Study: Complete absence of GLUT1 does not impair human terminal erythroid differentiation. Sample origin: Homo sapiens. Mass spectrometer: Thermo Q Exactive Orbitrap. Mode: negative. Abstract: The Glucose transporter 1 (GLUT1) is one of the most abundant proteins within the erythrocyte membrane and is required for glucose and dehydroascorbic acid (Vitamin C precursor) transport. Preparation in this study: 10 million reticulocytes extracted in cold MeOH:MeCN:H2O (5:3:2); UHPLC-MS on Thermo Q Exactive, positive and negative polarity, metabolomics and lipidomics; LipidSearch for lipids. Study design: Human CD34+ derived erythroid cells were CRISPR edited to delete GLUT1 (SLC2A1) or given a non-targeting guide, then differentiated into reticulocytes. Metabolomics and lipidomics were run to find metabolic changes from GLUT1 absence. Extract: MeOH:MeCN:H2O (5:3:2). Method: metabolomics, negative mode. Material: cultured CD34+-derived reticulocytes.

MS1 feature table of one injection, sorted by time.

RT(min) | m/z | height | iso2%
4.04 | 290.9243 | 8.6e3 | -
4.04 | 400.8676 | 8.5e3 | -
4.04 | 328.9842 | 8.1e3 | -
4.04 | 209.0036 | 7.8e3 | -
4.04 | 220.9181 | 7.4e3 | -
4.04 | 362.8911 | 7.4e3 | -
4.04 | 310.8774 | 7.2e3 | -
4.04 | 288.9008 | 7.1e3 | -
4.04 | 194.9878 | 6.0e3 | -
4.04 | 340.9452 | 5.6e3 | -
4.04 | 328.9009 | 5.4e3 | -
4.04 | 354.9036 | 5.2e3 | -
4.04 | 101.9793 | 5.0e3 | -
4.04 | 288.9317 | 4.9e3 | -
4.04 | 157.0106 | 4.8e3 | -
4.04 | 226.9309 | 4.5e3 | -
4.04 | 368.9766 | 4.4e3 | -
4.04 | 444.8939 | 4.3e3 | -
4.04 | 392.8808 | 4.1e3 | -
4.04 | 288.8875 | 4.0e3 | -
4.04 | 276.9082 | 3.8e3 | -
4.04 | 382.9560 | 3.7e3 | -
4.04 | 372.9270 | 3.3e3 | -
4.04 | 316.9842 | 3.2e3 | -
4.04 | 156.9638 | 3.0e3 | -
4.04 | 346.8587 | 2.9e3 | -
4.04 | 408.9118 | 2.6e3 | -
4.04 | 250.9104 | 2.6e3 | -
4.04 | 412.9196 | 2.4e3 | -
4.04 | 224.8944 | 2.4e3 | -
4.04 | 250.1445 | 2.4e3 | -
4.04 | 432.8731 | 2.3e3 | -
4.04 | 344.8751 | 2.1e3 | -
4.04 | 506.8316 | 2.0e3 | -
4.04 | 262.9759 | 2.0e3 | -
4.04 | 436.9065 | 1.7e3 | -
4.04 | 316.8999 | 1.7e3 | -
4.05 | 176.9826 | 1.4e4 | -
4.05 | 338.9297 | 1.3e4 | -
4.05 | 206.9282 | 1.1e4 | -
4.05 | 300.9528 | 1.0e4 | -
4.05 | 143.9901 | 7.9e3 | -
4.05 | 304.9398 | 5.2e3 | -
4.05 | 416.8992 | 5.2e3 | -
4.05 | 284.8672 | 5.1e3 | -
4.05 | 312.8930 | 4.9e3 | -
4.05 | 248.9965 | 4.2e3 | -
4.05 | 368.8933 | 3.8e3 | -
4.05 | 330.9426 | 3.5e3 | -
4.05 | 276.9915 | 3.5e3 | -
4.05 | 330.9998 | 3.4e3 | -
4.05 | 302.8643 | 2.9e3 | -
4.05 | 274.9163 | 2.9e3 | -
4.05 | 396.8880 | 2.9e3 | -
4.05 | 482.8705 | 2.8e3 | -
4.05 | 168.9719 | 2.8e3 | -
4.05 | 245.8746 | 2.8e3 | -
4.05 | 142.9480 | 2.6e3 | -
4.05 | 184.9589 | 2.6e3 | -
4.05 | 198.9649 | 2.5e3 | -
4.05 | 354.8778 | 2.4e3 | -
4.05 | 264.8560 | 2.4e3 | -
4.05 | 292.9212 | 2.3e3 | -
4.05 | 96.9205 | 2.3e3 | -
4.05 | 247.9375 | 2.3e3 | -
4.05 | 218.9493 | 2.8e4 | -
4.05 | 296.9191 | 1.5e4 | -
4.05 | 129.9744 | 1.1e4 | -
4.05 | 230.9470 | 8.9e3 | -
4.05 | 248.9132 | 8.3e3 | -
4.05 | 246.8975 | 7.7e3 | -
4.05 | 420.9328 | 4.4e3 | -
4.05 | 234.9235 | 4.2e3 | -
4.05 | 402.8833 | 3.5e3 | -
4.05 | 396.9715 | 3.3e3 | -
4.05 | 184.9490 | 3.3e3 | -
4.05 | 378.8648 | 2.7e3 | -
4.05 | 118.0396 | 2.3e3 | -
4.05 | 302.8451 | 2.2e3 | -
4.05 | 302.8335 | 2.2e3 | -
4.06 | 166.9926 | 2.7e4 | -
4.06 | 162.9668 | 1.7e4 | -
4.06 | 208.9204 | 1.3e4 | -
4.06 | 220.9439 | 1.1e4 | -
4.06 | 272.9005 | 8.5e3 | -
4.06 | 240.9453 | 6.1e3 | -
4.06 | 128.0032 | 5.9e3 | -
4.06 | 324.9138 | 5.7e3 | -
4.06 | 314.8854 | 3.6e3 | -
4.06 | 234.9808 | 3.5e3 | -
4.06 | 163.0218 | 3.2e3 | -
4.06 | 206.9491 | 3.2e3 | -
4.06 | 128.9791 | 3.1e3 | -
4.06 | 468.8544 | 3.0e3 | -
4.06 | 205.9732 | 2.8e3 | -
4.06 | 180.9720 | 2.8e3 | -
4.06 | 340.8879 | 2.3e3 | -
4.06 | 328.8926 | 1.6e3 | -
4.07 | 406.9170 | 3.7e3 | -
4.07 | 350.8385 | 2.7e3 | -
4.07 | 596.1006 | 1.9e3 | -
4.07 | 392.8547 | 1.7e3 | -
4.07 | 239.9123 | 1.7e3 | -
4.08 | 364.9062 | 3.2e3 | -
4.08 | 416.8416 | 3.1e3 | -
4.11 | 112.0025 | 1.8e3 | -
4.11 | 99.0184 | 1.6e3 | -
4.11 | 140.9768 | 1.8e3 | -
4.11 | 180.9510 | 1.5e3 | -
4.12 | 106.0395 | 1.7e4 | -
4.12 | 140.9846 | 4.1e3 | -
4.12 | 112.0389 | 3.0e3 | -
4.12 | 258.9207 | 2.2e3 | -
4.12 | 133.0128 | 2.2e3 | -
4.12 | 126.9036 | 2.1e3 | -
4.12 | 177.8590 | 2.0e3 | -
4.12 | 220.9357 | 1.9e3 | -
4.12 | 264.9159 | 1.5e3 | -
4.12 | 256.8534 | 1.4e3 | -
4.12 | 747.1365 | 1.4e3 | -
4.13 | 299.0437 | 1.5e3 | -
4.14 | 155.1065 | 1.6e3 | -
4.14 | 259.8529 | 1.5e3 | -
4.14 | 155.9457 | 1.4e3 | -
4.15 | 158.8919 | 1.4e4 | -
4.15 | 463.1128 | 2.8e3 | -
4.15 | 667.1409 | 2.3e3 | -
4.15 | 88.0024 | 1.7e3 | -
4.15 | 202.9517 | 1.6e3 | -
4.15 | 198.8654 | 1.5e3 | -
4.15 | 116.9587 | 1.4e3 | -
4.15 | 218.9628 | 1.4e3 | -
4.16 | 597.0987 | 1.9e3 | -
4.16 | 238.8846 | 1.8e3 | -
4.17 | 91.0204 | 1.1e4 | -
4.17 | 176.9482 | 2.3e3 | -
4.17 | 241.8697 | 1.8e3 | -
4.17 | 191.1067 | 1.7e3 | -
4.17 | 121.0280 | 2.8e4 | -
4.17 | 118.9254 | 1.2e4 | -
4.17 | 137.0343 | 2.3e3 | -
4.17 | 805.1043 | 2.0e3 | -
4.17 | 684.1730 | 2.0e3 | -
4.17 | 804.1066 | 1.7e3 | -
4.17 | 131.0155 | 1.7e3 | -
4.17 | 135.0491 | 1.4e3 | -
4.18 | 78.9172 | 3.2e3 | -
4.18 | 181.0707 | 1.5e3 | -
4.18 | 127.0750 | 1.4e3 | -
4.19 | 80.9152 | 4.1e3 | -
4.19 | 316.9841 | 1.7e3 | -
4.19 | 442.0165 | 1.4e3 | -
4.20 | 213.0550 | 2.4e3 | -
4.20 | 127.0386 | 2.2e3 | -
4.20 | 656.1595 | 1.8e3 | -
4.20 | 330.8979 | 1.7e3 | -
4.20 | 241.0622 | 1.7e3 | -
4.22 | 377.0033 | 1.6e3 | -
4.22 | 817.1578 | 1.4e3 | -
4.22 | 597.1195 | 1.4e3 | -
4.23 | 122.0345 | 1.6e3 | -
4.23 | 199.0967 | 1.4e3 | -
4.23 | 115.0498 | 1.4e3 | -
4.24 | 449.0431 | 1.7e3 | -
4.24 | 179.8592 | 1.5e3 | -
4.27 | 170.0448 | 1.6e3 | -
4.28 | 161.0991 | 1.5e3 | -
4.28 | 789.1439 | 1.4e3 | -
4.28 | 240.0635 | 3.2e3 | -
4.28 | 238.8909 | 1.9e3 | -
4.28 | 377.0036 | 1.7e3 | -
4.28 | 324.8413 | 1.3e3 | -
4.29 | 138.0182 | 8.2e3 | -
4.29 | 154.9739 | 1.4e3 | -
4.30 | 269.8608 | 4.7e3 | -
4.30 | 176.8831 | 2.2e3 | -
4.30 | 132.0553 | 1.7e3 | -
4.31 | 118.9254 | 9.3e3 | -
4.31 | 122.0233 | 5.1e3 | -
4.31 | 266.8619 | 4.8e3 | -
4.31 | 99.0072 | 2.3e3 | -
4.31 | 656.1598 | 1.9e3 | -
4.31 | 182.8605 | 1.7e3 | -
4.31 | 87.0184 | 1.7e3 | -
4.31 | 184.8888 | 1.6e3 | -
4.31 | 259.8529 | 1.5e3 | -
4.31 | 74.9892 | 1.4e3 | -
4.31 | 144.0734 | 1.4e3 | -
4.32 | 182.8556 | 1.6e3 | -
4.32 | 113.9248 | 1.4e3 | -
4.32 | 893.1558 | 1.3e3 | -
4.33 | 138.0182 | 9.5e3 | -
4.33 | 270.8597 | 5.6e3 | -
4.33 | 274.8627 | 3.9e3 | -
4.33 | 137.0342 | 2.2e3 | -
4.33 | 210.8480 | 1.8e3 | -
4.33 | 348.8372 | 1.6e3 | -
4.33 | 110.0345 | 1.5e3 | -
4.34 | 224.0316 | 2.3e3 | -
4.34 | 445.0848 | 1.9e3 | -
4.34 | 166.9826 | 1.9e3 | -
4.34 | 508.1216 | 1.9e3 | -
4.34 | 201.0759 | 1.5e3 | -
4.34 | 200.9492 | 1.5e3 | -
4.34 | 140.9846 | 2.9e3 | -
4.35 | 162.9668 | 1.2e4 | -
4.35 | 120.8953 | 2.4e3 | -
4.35 | 641.1270 | 1.7e3 | -
4.35 | 163.0025 | 1.5e3 | -
4.35 | 97.0279 | 1.5e3 | -
4.35 | 140.0340 | 1.4e3 | -
4.35 | 87.0435 | 1.4e3 | -
4.37 | 84.9891 | 2.8e4 | -
4.37 | 180.8585 | 4.2e3 | -
4.37 | 197.9011 | 1.6e3 | -
4.38 | 300.9119 | 1.4e3 | -
4.38 | 288.9236 | 1.4e3 | -
4.39 | 276.9081 | 1.7e3 | -
4.40 | 268.8600 | 3.3e3 | -
4.40 | 208.8480 | 1.8e3 | -
4.40 | 284.2673 | 1.5e3 | -
4.40 | 315.8934 | 1.5e3 | -
4.40 | 192.8895 | 1.5e3 | -
4.40 | 163.0218 | 1.4e3 | -
4.40 | 199.0967 | 1.3e3 | -
4.40 | 168.9983 | 2.0e3 | -
4.40 | 804.1066 | 1.8e3 | -
4.40 | 805.1043 | 1.8e3 | -
4.41 | 387.0971 | 1.7e3 | -
4.42 | 91.0204 | 1.3e4 | -
4.42 | 150.8883 | 9.6e3 | -
4.42 | 340.7956 | 1.7e3 | -
4.42 | 211.1333 | 1.4e3 | -
4.43 | 118.9254 | 8.6e3 | -
4.43 | 118.9312 | 3.5e3 | -
4.43 | 299.0438 | 1.9e3 | -
4.43 | 142.9738 | 1.8e3 | -
4.43 | 125.0593 | 1.5e3 | -
4.43 | 220.9357 | 1.4e3 | -
4.44 | 893.1552 | 1.6e3 | -
4.44 | 817.1577 | 1.3e3 | -
4.45 | 99.0072 | 2.5e3 | -
4.45 | 191.1067 | 2.2e3 | -
4.45 | 114.0546 | 1.8e3 | -
4.45 | 164.8880 | 1.7e3 | -
4.45 | 250.8667 | 1.6e3 | -
4.45 | 230.0453 | 1.5e3 | -
4.45 | 304.9641 | 1.4e3 | -
4.46 | 241.1803 | 1.4e3 | -
4.46 | 158.8919 | 1.3e4 | -
4.46 | 91.0204 | 1.2e4 | -
4.46 | 78.9574 | 9.9e3 | -
4.46 | 138.0183 | 8.7e3 | -
4.46 | 262.8525 | 2.0e3 | -
4.46 | 298.0465 | 1.8e3 | -
4.46 | 138.9862 | 1.7e3 | -
4.46 | 805.1042 | 1.6e3 | -
4.46 | 157.0494 | 1.5e3 | -
4.46 | 188.8868 | 1.4e3 | -
4.46 | 186.9284 | 1.4e3 | -
4.46 | 338.7950 | 1.4e3 | -
4.46 | 116.0702 | 1.4e3 | -
4.47 | 177.8589 | 3.3e3 | -
4.47 | 164.9770 | 2.0e3 | -
4.47 | 141.0292 | 1.6e3 | -
4.47 | 187.8878 | 1.6e3 | -
4.47 | 144.0653 | 1.6e3 | -
4.47 | 184.8887 | 1.4e3 | -
4.49 | 668.1411 | 1.7e3 | -
4.50 | 176.8578 | 2.0e3 | -
4.50 | 286.9161 | 1.6e3 | -
4.50 | 112.0025 | 1.5e3 | -
4.51 | 140.9845 | 3.3e3 | -
4.51 | 312.8622 | 1.9e3 | -
4.52 | 140.9838 | 2.1e3 | -
4.52 | 133.0128 | 1.6e3 | -
4.52 | 191.1068 | 1.5e3 | -
4.54 | 118.9313 | 2.5e3 | -
4.54 | 192.8895 | 2.0e3 | -
4.54 | 164.9627 | 1.6e3 | -
4.54 | 238.8909 | 1.4e3 | -
4.55 | 218.9628 | 2.1e3 | -
4.55 | 83.0486 | 1.4e3 | -
4.56 | 113.0341 | 1.8e3 | -
4.57 | 132.9220 | 4.8e3 | -
4.57 | 140.9847 | 3.5e3 | -
4.57 | 198.9648 | 2.0e3 | -
4.57 | 463.1134 | 1.8e3 | -
4.57 | 213.1853 | 1.8e3 | -
4.57 | 85.0027 | 1.7e3 | -
4.57 | 74.9891 | 1.7e3 | -
4.57 | 181.0707 | 1.6e3 | -
4.57 | 276.8742 | 1.4e3 | -
4.57 | 142.9739 | 1.3e3 | -
4.57 | 118.9254 | 7.4e3 | -
4.57 | 131.0699 | 6.6e3 | -
4.57 | 151.8885 | 1.6e3 | -
4.58 | 123.0549 | 2.0e3 | -
4.58 | 179.8592 | 1.8e3 | -
4.58 | 241.8697 | 1.6e3 | -
4.58 | 350.8379 | 1.6e3 | -
4.58 | 125.0593 | 1.5e3 | -
4.58 | 125.0957 | 1.4e3 | -
4.59 | 803.1958 | 1.4e3 | -
4.61 | 894.1560 | 1.6e3 | -
4.61 | 168.9982 | 1.4e3 | -
4.61 | 187.1329 | 1.4e3 | -
4.62 | 122.0233 | 5.3e3 | -
4.63 | 88.0024 | 1.8e3 | -
4.63 | 158.0810 | 1.8e3 | -
4.63 | 211.0394 | 1.8e3 | -
4.63 | 116.9584 | 1.7e3 | -
4.63 | 180.9720 | 2.0e3 | -
4.65 | 158.8919 | 9.2e3 | -
4.65 | 132.9220 | 4.2e3 | -
4.65 | 115.0022 | 2.2e3 | -
4.65 | 157.9200 | 1.7e3 | -
4.65 | 140.9843 | 1.6e3 | -
4.66 | 241.1805 | 1.4e3 | -
4.66 | 144.0734 | 1.4e3 | -
4.67 | 228.0296 | 1.5e3 | -
4.67 | 112.0025 | 1.4e3 | -
4.67 | 236.8868 | 1.4e3 | -
4.67 | 338.7948 | 1.3e3 | -
4.68 | 655.1589 | 3.3e3 | -
4.68 | 276.9083 | 1.4e3 | -
4.68 | 124.9817 | 1.3e3 | -
4.69 | 140.9842 | 2.2e3 | -
4.69 | 113.0593 | 2.1e3 | -
4.69 | 747.1361 | 2.1e3 | -
4.69 | 177.9849 | 2.0e3 | -
4.69 | 527.9698 | 1.6e3 | -
4.69 | 320.8614 | 1.5e3 | -
4.69 | 158.8919 | 9.5e3 | -
4.69 | 240.0636 | 2.6e3 | -
4.69 | 803.1961 | 1.7e3 | -
4.69 | 387.0971 | 1.7e3 | -
4.69 | 789.1443 | 1.5e3 | -
4.69 | 151.8884 | 1.4e3 | -
4.69 | 141.0696 | 1.3e3 | -
4.70 | 162.9667 | 8.2e3 | -
4.70 | 597.0987 | 2.4e3 | -
4.70 | 804.1067 | 1.6e3 | -
4.71 | 522.0827 | 2.0e3 | -
4.71 | 377.0036 | 1.7e3 | -
4.71 | 685.1711 | 1.6e3 | -
4.71 | 582.1411 | 1.4e3 | -
4.72 | 138.0182 | 7.3e3 | -
4.72 | 140.9845 | 2.6e3 | -
4.72 | 191.1068 | 1.5e3 | -
4.72 | 123.0549 | 1.5e3 | -
4.73 | 111.0073 | 3.6e3 | -
4.73 | 131.0155 | 1.8e3 | -
4.73 | 378.9222 | 1.7e3 | -
4.73 | 817.1570 | 1.6e3 | -
4.73 | 176.8831 | 1.6e3 | -
4.73 | 141.0544 | 1.6e3 | -
4.73 | 193.0861 | 1.6e3 | -
4.73 | 200.9538 | 1.4e3 | -
4.73 | 231.0213 | 1.4e3 | -
4.73 | 136.0503 | 1.4e3 | -
4.73 | 116.0702 | 1.3e3 | -
4.74 | 445.0843 | 1.6e3 | -
4.75 | 161.0992 | 1.7e3 | -
4.75 | 198.8963 | 1.6e3 | -
4.76 | 111.0436 | 1.4e3 | -
4.77 | 164.9628 | 2.0e3 | -
4.77 | 74.9892 | 1.7e3 | -
4.77 | 198.9649 | 1.5e3 | -
4.77 | 218.9628 | 1.4e3 | -
4.78 | 91.0204 | 1.1e4 | -
4.78 | 241.0623 | 1.5e3 | -
4.79 | 118.9254 | 7.7e3 | -
4.79 | 118.9313 | 2.7e3 | -
4.79 | 140.9846 | 2.4e3 | -
4.79 | 262.8526 | 1.6e3 | -
4.79 | 142.9739 | 1.5e3 | -
4.81 | 182.8605 | 1.5e3 | -
4.81 | 164.9770 | 2.6e3 | -
4.81 | 99.0184 | 1.8e3 | -
4.82 | 99.0072 | 1.9e3 | -
4.82 | 179.8592 | 1.5e3 | -
4.83 | 162.9668 | 1.2e4 | -
4.83 | 158.8919 | 1.1e4 | -
4.83 | 346.0557 | 1.7e3 | -
4.83 | 139.9093 | 1.6e3 | -
4.83 | 161.0345 | 1.5e3 | -
4.83 | 154.0861 | 1.4e3 | -
4.83 | 153.0909 | 1.4e3 | -
4.85 | 274.8792 | 1.3e3 | -
4.86 | 198.9307 | 1.5e3 | -
4.88 | 162.9668 | 9.1e3 | -
4.90 | 199.0968 | 1.4e3 | -
4.91 | 253.8658 | 1.5e3 | -
4.92 | 198.9171 | 1.5e3 | -
4.92 | 180.8894 | 1.4e3 | -
4.92 | 597.1202 | 1.4e3 | -
4.92 | 158.8919 | 8.7e3 | -
4.92 | 211.0394 | 1.6e3 | -
4.92 | 284.2674 | 1.5e3 | -
4.93 | 118.9254 | 7.0e3 | -
4.94 | 582.1405 | 1.8e3 | -
4.95 | 140.9846 | 2.0e3 | -
4.97 | 150.8883 | 1.5e4 | -
4.97 | 131.0335 | 2.1e3 | -
4.98 | 168.9719 | 1.8e3 | -
